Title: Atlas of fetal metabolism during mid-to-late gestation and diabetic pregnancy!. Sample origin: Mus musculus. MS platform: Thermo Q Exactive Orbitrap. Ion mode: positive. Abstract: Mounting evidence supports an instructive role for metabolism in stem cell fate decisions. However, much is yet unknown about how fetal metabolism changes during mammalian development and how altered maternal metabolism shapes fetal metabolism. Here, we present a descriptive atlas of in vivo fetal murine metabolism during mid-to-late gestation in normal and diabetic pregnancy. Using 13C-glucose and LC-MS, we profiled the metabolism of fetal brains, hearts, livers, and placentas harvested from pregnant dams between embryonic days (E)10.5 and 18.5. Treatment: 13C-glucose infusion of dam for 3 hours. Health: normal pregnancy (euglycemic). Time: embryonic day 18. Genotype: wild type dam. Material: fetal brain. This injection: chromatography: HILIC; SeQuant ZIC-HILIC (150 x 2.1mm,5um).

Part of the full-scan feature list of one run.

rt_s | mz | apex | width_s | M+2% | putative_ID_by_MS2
432 | 132.0548 | 2.0e6 | 15 | - |
435 | 126.0220 | 6.3e7 | 12 | - |
435 | 132.0358 | 1.2e7 | 27 | - |
435 | 90.0553 | 7.0e6 | 24 | 4 |
435 | 132.0713 | 6.2e6 | 18 | - |
435 | 132.0817 | 6.1e6 | 31 | - |
435 | 132.0807 | 5.1e6 | 31 | - |
435 | 143.0481 | 3.7e6 | 9 | - |
435 | 257.0796 | 1.9e5 | 12 | - |
435 | 715.1253 | 1.9e5 | 18 | - |
438 | 132.0374 | 7.9e6 | 21 | - |
438 | 215.0691 | 3.7e6 | 21 | 7 |
438 | 128.0178 | 3.1e6 | 15 | - |
438 | 132.0697 | 2.7e6 | 27 | - |
438 | 149.0828 | 1.8e6 | 9 | - |
438 | 93.0654 | 9.9e5 | 24 | - |
438 | 343.1635 | 8.8e5 | 36 | - |
438 | 218.0791 | 5.3e5 | 21 | - |
438 | 148.0032 | 4.5e5 | 33 | - |
438 | 72.0557 | 3.6e5 | 27 | - |
441 | 132.0765 | 9.6e8 | 27 | - |
441 | 133.0798 | 4.6e7 | 27 | 1 |
441 | 263.1455 | 2.1e7 | 18 | - | C8H19N6O4+
441 | 251.0359 | 1.5e7 | 21 | 9 | C4H15N2O6S2+
441 | 133.0736 | 1.1e7 | 27 | - |
441 | 143.0482 | 5.2e6 | 18 | - |
441 | 130.0500 | 3.1e6 | 9 | - |
441 | 376.0501 | 2.8e6 | 18 | 13 |
441 | 108.0115 | 1.6e6 | 30 | - |
441 | 501.0645 | 9.7e5 | 21 | 18 |
441 | 465.0976 | 7.8e5 | 15 | - |
441 | 626.0787 | 7.7e5 | 18 | - |
441 | 125.9840 | 7.2e5 | 27 | - |
441 | 393.0764 | 5.7e5 | 18 | - |
441 | 518.0909 | 5.5e5 | 18 | - |
441 | 127.0211 | 5.5e5 | 18 | - |
441 | 126.0171 | 5.3e5 | 18 | - |
441 | 128.0262 | 4.6e5 | 21 | - |
441 | 264.1423 | 4.0e5 | 21 | - |
441 | 87.0789 | 4.0e5 | 24 | - |
